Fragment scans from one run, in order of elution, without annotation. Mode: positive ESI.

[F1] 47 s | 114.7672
  [113.9655, 27%]
  [114.0914, 100%]
  [115.0325, 30%]
  [115.0971, 38%]

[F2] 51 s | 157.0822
  [91.0527, 22%]
  [94.0840, 31%]
  [101.9527, 20%]
  [106.9878, 20%]
  [109.0704, 30%]
  [113.9632, 17%]
  [128.9532, 22%]
  [140.9613, 26%]
  [144.0294, 23%]
  [157.0809, 100%]

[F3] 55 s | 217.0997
  [134.9383, 31%]
  [140.9126, 35%]
  [140.9787, 45%]
  [144.0557, 51%]
  [144.0820, 100%]
  [173.0443, 65%]
  [181.1167, 51%]
  [198.0963, 33%]
  [198.1355, 73%]
  [198.8730, 24%]
  [203.1283, 84%]
  [213.9663, 61%]
  [214.9807, 47%]

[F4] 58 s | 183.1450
  [95.0868, 90%]
  [95.9758, 70%]
  [98.9665, 54%]
  [111.0396, 64%]
  [111.9896, 50%]
  [118.0646, 100%]
  [128.9353, 26%]
  [140.9576, 68%]
  [141.0049, 74%]
  [141.9601, 74%]
  [152.0716, 40%]
  [159.9668, 74%]
  [163.9358, 80%]
  [163.9536, 38%]

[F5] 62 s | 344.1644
  [105.0320, 100%]
  [131.8376, 21%]
  [163.0761, 41%]
  [183.1018, 21%]
  [185.0759, 22%]
  [212.0088, 40%]
  [215.1415, 43%]
  [217.0726, 32%]
  [237.1094, 15%]
  [252.1656, 23%]
  [258.0403, 34%]
  [307.2911, 27%]

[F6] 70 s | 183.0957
  [97.9671, 33%]
  [112.0591, 35%]
  [141.9619, 68%]
  [142.9519, 30%]
  [147.0405, 31%]
  [148.9752, 27%]
  [156.1383, 35%]
  [159.9712, 100%]
  [162.9814, 28%]
  [165.0870, 43%]
  [181.0873, 38%]

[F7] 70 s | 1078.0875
  [157.0812, 100%]
  [158.0862, 29%]
  [183.0990, 36%]
  [286.7537, 5%]
  [672.6725, 5%]
  [705.0269, 8%]
  [748.8867, 29%]
  [849.8350, 18%]
  [1047.7922, 22%]
  [1062.8574, 29%]

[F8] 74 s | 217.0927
  [96.9121, 59%]
  [144.0806, 100%]
  [197.0195, 89%]
  [206.0351, 43%]

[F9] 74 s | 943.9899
  [263.7530, 3%]
  [492.9445, 3%]
  [595.0635, 31%]
  [636.0040, 10%]
  [659.9012, 14%]
  [670.9913, 14%]
  [723.9456, 32%]
  [788.9247, 27%]
  [820.9467, 10%]
  [825.3436, 18%]
  [830.4233, 21%]
  [893.7014, 17%]
  [903.0136, 7%]
  [922.0065, 11%]
  [922.9979, 10%]
  [929.5522, 13%]
  [943.9758, 100%]

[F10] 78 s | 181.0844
  [105.0304, 35%]
  [113.9676, 38%]
  [119.0547, 35%]
  [124.0710, 35%]
  [141.9575, 100%]
  [156.1358, 36%]
  [159.9675, 56%]
  [164.0657, 40%]

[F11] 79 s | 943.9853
  [116.0423, 9%]
  [263.7141, 4%]
  [391.0201, 27%]
  [487.0494, 20%]
  [569.6516, 4%]
  [606.1994, 17%]
  [608.0532, 25%]
  [609.9540, 29%]
  [679.4938, 41%]
  [774.5062, 27%]
  [802.9794, 39%]
  [812.8004, 19%]
  [826.9910, 36%]
  [838.7432, 24%]
  [850.1837, 19%]
  [850.7757, 27%]
  [852.1522, 23%]
  [873.5381, 32%]
  [884.9936, 24%]
  [924.2558, 14%]
  [931.5980, 14%]
  [943.9936, 100%]

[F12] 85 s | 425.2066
  [165.0562, 100%]
  [187.9159, 52%]
  [205.0816, 77%]
  [255.2943, 12%]
  [285.0740, 60%]
  [310.1406, 83%]
  [350.7935, 65%]
  [355.1911, 87%]
  [360.2127, 50%]
  [365.1250, 62%]
  [391.9371, 71%]
  [407.0736, 71%]
  [410.9701, 27%]

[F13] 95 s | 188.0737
  [87.9386, 17%]
  [99.9530, 6%]
  [101.9629, 17%]
  [105.0284, 18%]
  [118.0643, 20%]
  [143.0743, 22%]
  [144.0841, 19%]
  [144.9723, 13%]
  [145.0801, 15%]
  [145.9324, 18%]
  [146.0608, 59%]
  [163.1137, 11%]
  [164.9721, 16%]
  [170.0571, 17%]
  [181.0125, 17%]
  [184.0078, 11%]
  [188.0706, 100%]

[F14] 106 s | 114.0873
  [113.0262, 9%]
  [113.0580, 23%]
  [113.9613, 24%]
  [114.0676, 20%]
  [114.0916, 100%]

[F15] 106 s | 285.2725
  [103.0753, 71%]
  [164.9133, 75%]
  [164.9874, 40%]
  [174.0540, 100%]
  [192.9701, 67%]
  [220.9252, 56%]
  [241.9703, 25%]
  [246.9838, 71%]
  [265.2537, 75%]
  [267.1059, 60%]
  [271.1875, 67%]
  [283.1489, 73%]

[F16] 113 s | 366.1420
  [106.9792, 98%]
  [191.8518, 62%]
  [195.0965, 74%]
  [203.0802, 98%]
  [215.8981, 34%]
  [233.0901, 79%]
  [270.8269, 57%]
  [332.8962, 70%]
  [345.2430, 70%]
  [354.0784, 70%]
  [366.1429, 100%]

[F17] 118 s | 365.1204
  [176.9490, 79%]
  [244.9047, 91%]
  [280.7223, 74%]
  [289.1177, 98%]
  [329.2455, 100%]

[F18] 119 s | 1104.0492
  [90.9597, 24%]
  [182.0877, 32%]
  [183.0978, 100%]
  [184.0995, 19%]
  [531.8959, 20%]
  [598.9194, 14%]
  [601.0694, 22%]
  [656.9691, 20%]
  [667.6900, 4%]
  [676.0011, 13%]
  [806.4174, 16%]
  [817.7668, 16%]
  [880.5224, 15%]
  [943.9637, 12%]
  [1083.9196, 16%]

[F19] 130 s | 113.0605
  [113.0221, 100%]
  [113.0686, 89%]

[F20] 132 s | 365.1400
  [182.9592, 100%]
  [210.8484, 83%]
  [214.9344, 50%]
  [232.8717, 56%]
  [240.8696, 65%]
  [243.1081, 52%]
  [259.0357, 54%]

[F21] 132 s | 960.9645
  [298.7544, 98%]
  [448.0665, 73%]
  [500.2855, 80%]
  [535.8517, 61%]
  [657.9041, 43%]
  [668.2209, 57%]
  [681.8884, 73%]
  [694.6290, 66%]
  [707.8422, 98%]
  [752.2468, 14%]
  [763.4133, 84%]
  [786.5679, 84%]
  [815.8738, 80%]
  [817.7226, 68%]
  [818.7531, 61%]
  [899.8351, 55%]
  [917.7512, 55%]
  [958.9419, 86%]
  [960.9618, 100%]

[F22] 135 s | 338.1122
  [223.1196, 98%]
  [262.9808, 89%]
  [273.8092, 13%]
  [305.0307, 100%]
  [322.0016, 58%]
  [331.1988, 91%]

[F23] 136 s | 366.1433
  [231.2796, 38%]
  [232.8441, 24%]
  [233.8078, 31%]
  [242.2459, 50%]
  [271.8564, 36%]
  [292.0630, 49%]
  [317.2016, 35%]
  [319.1863, 19%]
  [350.2574, 61%]
  [360.8557, 36%]
  [364.4451, 36%]
  [366.1392, 100%]

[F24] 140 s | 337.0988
  [150.1681, 98%]
  [186.8511, 11%]
  [219.0920, 77%]
  [219.1185, 62%]
  [223.0961, 88%]
  [225.0416, 66%]
  [236.8736, 55%]
  [256.2722, 100%]
  [262.7488, 11%]
  [282.1285, 79%]
  [293.0505, 71%]
  [295.9093, 91%]
  [335.1300, 93%]
  [335.2284, 48%]
  [337.1018, 100%]

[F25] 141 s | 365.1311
  [152.1552, 67%]
  [205.1791, 62%]
  [272.0898, 60%]
  [281.1098, 53%]
  [289.8599, 67%]
  [297.8435, 37%]
  [306.0853, 60%]
  [319.2293, 60%]
  [322.9348, 72%]
  [330.1894, 85%]
  [341.2536, 58%]
  [342.7812, 75%]
  [343.9614, 63%]
  [347.2545, 55%]
  [359.1001, 35%]
  [363.2762, 100%]

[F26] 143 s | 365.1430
  [128.0037, 78%]
  [149.0118, 73%]
  [189.0504, 100%]
  [232.1675, 55%]
  [277.2122, 58%]
  [290.8060, 11%]
  [292.9006, 71%]
  [342.0960, 67%]
  [342.8216, 62%]

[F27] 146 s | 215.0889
  [125.8642, 78%]
  [125.9893, 89%]
  [131.9333, 76%]
  [144.0853, 64%]
  [155.1276, 67%]
  [187.1011, 100%]
  [198.1299, 65%]
  [203.0602, 51%]
  [215.0905, 71%]

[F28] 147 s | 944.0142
  [294.1893, 14%]
  [534.8932, 18%]
  [577.6840, 16%]
  [643.7218, 7%]
  [695.1108, 12%]
  [698.5154, 17%]
  [770.7053, 21%]
  [787.5273, 17%]
  [797.9562, 20%]
  [875.4626, 11%]
  [887.1558, 17%]
  [922.8764, 10%]
  [944.0018, 100%]

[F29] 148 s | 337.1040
  [144.0606, 23%]
  [186.0926, 18%]
  [208.0024, 7%]
  [219.1506, 18%]
  [220.9073, 16%]
  [226.1205, 20%]
  [254.1003, 21%]
  [294.7221, 22%]
  [307.1618, 12%]
  [317.2122, 6%]
  [318.8841, 23%]
  [330.3662, 26%]
  [335.2025, 32%]
  [335.2317, 17%]
  [337.1049, 100%]

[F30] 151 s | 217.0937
  [99.0557, 38%]
  [127.0036, 42%]
  [143.0735, 33%]
  [144.0775, 100%]
  [145.0886, 39%]
  [164.0073, 28%]
  [176.1110, 36%]
  [183.0993, 32%]
  [189.0477, 38%]
  [195.0466, 42%]
  [197.9230, 20%]
  [198.1443, 21%]
  [199.1008, 5%]
  [213.1116, 45%]

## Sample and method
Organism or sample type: Homo sapiens
Instrument: maXis
Run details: extract: ethanol-water (1:1); method: electrospray ionization (positive), C18 reverse phase, maXis Impact; clinical group: healthy; material: skin swab
Project: 3D molecular analysis of skin surface -man -Woman. MS/MS Data
